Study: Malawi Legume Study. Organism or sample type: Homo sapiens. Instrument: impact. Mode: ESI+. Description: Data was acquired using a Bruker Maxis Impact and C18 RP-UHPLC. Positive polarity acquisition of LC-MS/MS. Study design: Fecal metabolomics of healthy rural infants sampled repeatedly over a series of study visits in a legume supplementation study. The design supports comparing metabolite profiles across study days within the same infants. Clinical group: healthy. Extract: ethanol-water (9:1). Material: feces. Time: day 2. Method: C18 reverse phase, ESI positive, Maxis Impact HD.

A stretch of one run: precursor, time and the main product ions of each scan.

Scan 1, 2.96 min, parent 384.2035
mz,intensity
102.0225,8
119.8458,8
120.0780,11
143.0515,8
147.0344,10
177.0574,9
187.0996,12
191.1171,9
215.0192,10
237.1649,8
260.1278,100
261.1307,13
321.2714,9
323.1608,9
325.6702,9
331.2141,19
332.2336,17
357.2290,11
361.2567,10
365.1085,8
382.0121,13
384.2036,62

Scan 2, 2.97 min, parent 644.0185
mz,intensity
167.0331,10
186.0870,16
244.0630,10
280.0814,9
285.0582,10
328.9460,12
375.0647,11
406.0828,9
407.0399,11
442.0466,10
450.7551,14
470.8943,14
500.2628,9
511.4891,11
578.5564,16
596.4660,10
597.9119,12
640.9953,14
641.0334,15
642.0031,17
642.3295,17
644.0133,100

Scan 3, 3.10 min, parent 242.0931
mz,intensity
122.0317,5
137.0585,32
138.0632,4
149.0424,5
151.0773,3
160.9901,6
161.9935,4
162.0689,4
173.0870,4
177.0906,4
178.9973,12
196.0030,4
197.0138,10
201.0495,3
208.0415,4
209.0031,3
211.0304,5
212.7486,7
215.0255,7
223.0767,4
233.0797,6
242.0941,100

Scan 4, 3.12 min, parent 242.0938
mz,intensity
84.0241,4
116.0039,5
119.0617,5
137.0586,58
160.9920,7
161.0575,4
175.0407,4
179.0020,7
187.0737,6
188.0612,6
192.0820,4
194.0588,5
197.0107,17
198.0106,7
199.0181,6
214.0684,4
215.0188,17
222.0807,4
227.0509,8
232.9693,5
238.0165,4
242.0950,100

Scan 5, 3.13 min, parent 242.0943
mz,intensity
133.9818,5
135.1111,5
137.0602,47
138.0534,6
150.0947,8
160.9889,12
169.0192,10
170.9941,9
178.9780,8
185.0652,6
193.0657,6
206.0452,6
208.0728,8
209.0101,6
215.0214,10
219.0146,5
221.9071,6
227.0830,8
242.0936,100

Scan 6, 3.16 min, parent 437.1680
mz,intensity
107.0876,11
140.9244,9
147.0433,12
194.0901,9
203.1453,9
203.8069,9
206.1213,10
209.0524,9
233.0618,9
237.0841,10
250.9805,10
264.0580,10
271.2247,10
349.0721,14
362.0693,12
378.0298,10
378.0955,45
379.1007,32
420.1407,32
421.1446,9
435.1594,10
437.1694,100

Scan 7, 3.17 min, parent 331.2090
mz,intensity
149.0552,17
171.0486,6
191.0516,9
195.0473,7
210.0957,6
210.9040,6
238.1428,12
240.9734,6
247.2175,6
250.0947,6
263.9546,8
264.0144,6
282.0218,7
287.0147,7
300.6844,6
302.9458,6
310.2416,7
315.0860,7
319.1244,13
321.1738,7
329.1878,13
331.2101,100

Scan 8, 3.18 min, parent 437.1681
mz,intensity
147.0443,20
155.0181,10
181.0464,14
228.1275,10
275.0647,11
290.0573,11
293.0795,17
294.1031,10
306.0511,12
310.0411,10
319.0494,11
349.0707,11
366.1015,14
378.0635,10
378.0986,83
379.0981,36
399.3214,10
407.4908,14
420.1398,41
421.1491,15
425.8317,10
437.1668,100

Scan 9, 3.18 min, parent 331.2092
mz,intensity
84.0856,7
137.0075,6
147.0453,8
149.0621,11
173.1231,6
179.1070,6
185.9890,6
210.1211,13
229.1306,7
232.9372,8
242.0912,6
247.0770,6
248.9941,6
249.0593,6
249.9741,6
261.1150,7
281.2321,6
302.0992,6
304.1262,6
315.0561,7
329.1945,23
331.2078,100

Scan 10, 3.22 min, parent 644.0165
mz,intensity
243.0453,7
333.1168,6
334.8507,7
342.9910,6
372.8994,6
375.1353,11
378.4459,6
439.4019,6
444.6902,6
450.0559,9
450.8689,6
492.2051,6
495.4593,6
562.5095,6
582.0186,6
593.7191,7
595.0186,6
597.9286,8
599.8267,8
635.7852,8
641.5140,10
644.0098,100

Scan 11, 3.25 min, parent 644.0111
mz,intensity
260.9229,7
283.1553,7
314.0113,10
324.0413,8
356.3658,9
415.1119,8
428.9447,8
445.2096,8
485.0288,8
505.0338,8
511.0586,8
515.6582,7
516.8273,9
517.6177,7
574.0479,7
592.0190,15
595.5109,8
619.2189,8
633.6201,7
641.0237,7
641.3363,8
644.0093,100

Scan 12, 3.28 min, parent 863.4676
mz,intensity
141.0962,14
403.9426,14
406.8061,13
449.2659,10
461.2494,10
530.6036,10
611.7330,12
622.0226,21
648.0587,11
652.2290,10
658.1526,12
707.4813,13
717.4152,11
751.4944,11
761.8564,14
763.1950,10
787.5211,11
860.4359,16
861.1511,16
861.4937,11
861.6133,21
863.4651,100

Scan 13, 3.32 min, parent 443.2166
mz,intensity
145.0285,45
173.1307,18
177.0535,100
178.0594,24
195.0156,11
218.9377,12
246.0625,11
252.0755,12
267.1651,30
269.0773,12
269.1141,12
285.9831,11
346.3910,12
368.4502,11
377.0516,12
381.0467,11
393.7982,11
396.2270,11
439.2404,13
440.6554,11
441.2789,11
443.2222,81

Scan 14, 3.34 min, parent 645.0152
mz,intensity
182.0427,50
220.1118,47
260.8335,47
310.8995,47
334.9921,65
363.1366,53
419.0773,47
427.0031,48
430.9718,56
432.5295,63
443.0831,50
466.1959,65
493.8095,48
494.2247,52
509.4460,45
531.2731,55
558.3083,45
571.7999,97
622.0439,100
632.4692,50
642.6503,45
645.0181,86

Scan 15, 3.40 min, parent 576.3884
mz,intensity
81.0698,7
86.0977,14
124.1064,7
141.1013,6
147.1142,8
253.1928,11
269.1922,7
271.2022,8
277.9554,7
296.0471,7
327.1276,7
345.0403,6
350.0628,7
418.0105,10
437.0739,6
462.2801,7
479.2023,8
494.5923,8
516.4290,6
526.2316,6
556.2443,7
576.3860,100

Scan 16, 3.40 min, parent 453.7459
mz,intensity
114.0927,7
119.0838,3
126.9497,3
138.1048,4
157.1372,3
222.1185,4
227.0962,4
236.1842,4
262.8734,3
271.1218,4
272.1157,4
299.0277,3
337.2032,3
347.1081,4
350.9773,4
359.0295,5
381.2943,6
394.1642,4
414.3414,16
451.1935,4
451.8808,4
453.7463,100

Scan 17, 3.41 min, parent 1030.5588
mz,intensity
253.1898,13
370.2152,7
415.3317,11
417.3339,8
448.0791,12
492.0963,8
617.7147,10
622.0546,7
624.4084,8
709.1744,17
739.4600,9
752.1992,8
761.8456,11
784.4228,8
831.0223,8
888.9582,8
905.0779,10
921.3005,10
934.4438,8
973.3543,10
1013.5602,9
1030.5479,100

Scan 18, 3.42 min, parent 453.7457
mz,intensity
120.0819,3
147.0613,4
157.1036,5
209.0435,3
237.0257,3
263.2210,3
273.1039,3
285.0997,3
316.0545,3
323.2332,3
330.1892,3
339.2133,3
349.2759,4
376.9240,4
407.4559,3
414.2729,3
414.3407,8
423.0516,3
427.2566,3
435.2482,3
452.2450,5
453.7448,100

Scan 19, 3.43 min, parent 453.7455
mz,intensity
146.9968,3
147.0627,3
147.1143,3
157.1042,6
163.0673,3
177.1657,3
184.1226,5
201.0354,3
231.0589,3
239.1772,3
253.1984,4
312.1128,3
352.0689,4
370.3869,3
372.8261,3
411.4185,4
414.3394,8
421.1624,3
431.2370,4
442.8748,4
451.1858,3
453.7462,100

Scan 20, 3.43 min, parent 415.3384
mz,intensity
123.1102,6
124.1150,7
125.0957,7
135.1146,6
157.1020,14
169.0995,9
200.0832,8
207.1040,7
208.9818,8
231.9836,7
240.0389,7
253.1998,15
265.1760,7
280.0780,7
294.1318,8
295.8659,6
315.1167,8
336.0192,8
396.3342,19
397.3269,8
401.0324,7
415.3429,100

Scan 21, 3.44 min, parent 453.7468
mz,intensity
130.0647,6
140.0657,6
170.9941,4
173.1228,7
199.1795,5
270.2205,5
304.1089,5
336.9942,5
344.0367,5
346.9814,5
351.0252,5
359.2409,7
363.7140,5
370.8714,4
383.6608,6
408.4178,7
410.2346,6
412.9358,5
414.3340,19
434.6674,5
451.2307,8
453.7483,100

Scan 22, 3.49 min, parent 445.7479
mz,intensity
86.0979,27
117.9971,19
129.0683,18
140.0616,15
157.0980,17
157.1243,14
159.0935,33
172.9939,19
179.0446,17
181.0866,14
183.1157,15
196.1089,15
199.1744,20
232.8244,16
270.9348,17
286.8839,19
295.1314,19
330.1635,15
395.0423,15
420.8657,17
434.4519,15
445.7508,100

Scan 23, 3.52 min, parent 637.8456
mz,intensity
174.0680,13
205.1267,14
209.0946,20
229.1552,100
263.1365,17
284.0768,11
340.1874,13
341.2203,12
344.6653,14
418.9657,11
420.2022,11
423.2074,13
523.7832,18
534.6331,12
541.5469,13
545.3085,23
546.8467,14
565.0910,11
566.9984,19
583.3172,30
634.3204,24
635.3445,11

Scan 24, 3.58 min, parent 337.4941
mz,intensity
94.0640,24
124.0749,92
125.0844,23
126.0907,60
128.0638,21
131.9792,26
159.0260,26
202.0507,25
235.1700,18
241.0848,19
246.0251,19
262.1071,19
269.1397,18
271.9077,22
277.0638,18
278.0365,20
283.1132,23
313.0974,20
317.1508,20
321.0024,20
324.1411,100
325.1456,32

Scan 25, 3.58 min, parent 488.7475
mz,intensity
126.0448,12
169.0634,11
173.1048,12
197.1293,12
209.0812,11
213.1036,15
224.0013,10
261.1593,15
307.1260,12
324.1359,11
356.7290,11
360.9676,10
374.2478,17
433.2394,11
440.9136,13
446.1886,12
466.7304,11
469.2326,11
469.7717,10
486.2154,11
487.1747,16
488.7486,100

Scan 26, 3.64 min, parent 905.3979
mz,intensity
177.0506,7
187.0745,6
302.6988,6
386.9083,7
433.1672,8
465.2188,8
492.1432,7
494.9548,7
541.3685,8
551.1332,10
597.2230,8
615.2941,7
621.5667,7
622.0316,9
652.5652,8
671.3999,7
675.7049,7
706.2175,7
753.1728,9
801.8762,9
828.7410,8
905.3968,100

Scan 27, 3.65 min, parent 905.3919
mz,intensity
83.0309,5
107.0914,6
187.0820,5
187.1093,5
231.0843,5
331.1351,5
418.0928,6
421.2107,5
462.6930,5
515.5688,5
515.8925,5
611.2360,7
621.7372,6
623.6827,6
629.8817,5
649.6689,5
722.2466,5
783.7432,5
842.3089,5
896.8171,5
903.4211,6
905.4016,100

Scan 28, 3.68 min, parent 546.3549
mz,intensity
110.0555,9
156.0773,38
177.0475,10
206.1698,9
263.1474,9
299.1391,9
341.4225,10
348.0335,9
354.1816,10
358.1532,12
382.7301,9
412.2797,12
416.1177,9
423.0618,10
468.8499,10
478.5322,10
492.3258,11
526.0645,14
528.3386,14
529.3405,15
543.2654,14
546.3497,100

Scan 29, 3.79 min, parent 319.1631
mz,intensity
118.0628,9
125.0995,13
156.0520,10
177.0064,13
197.1080,12
214.1420,10
227.1222,10
229.1315,16
248.1227,11
251.0063,12
255.0268,9
259.1447,27
272.1678,10
285.1181,10
286.0203,20
289.1590,14
299.1345,22
299.1730,11
300.1335,13
301.0558,12
301.1551,100
302.1560,18

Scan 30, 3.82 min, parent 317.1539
mz,intensity
125.0614,10
125.0841,23
141.0683,11
149.0598,100
150.0609,13
151.0634,10
163.0475,12
169.0876,10
197.1016,15
219.0174,13
234.1030,11
255.1178,25
255.1545,12
264.1496,11
270.0485,10
277.0551,16
285.1219,11
287.1360,16
289.1715,12
295.0102,11
299.1397,59
301.1534,54
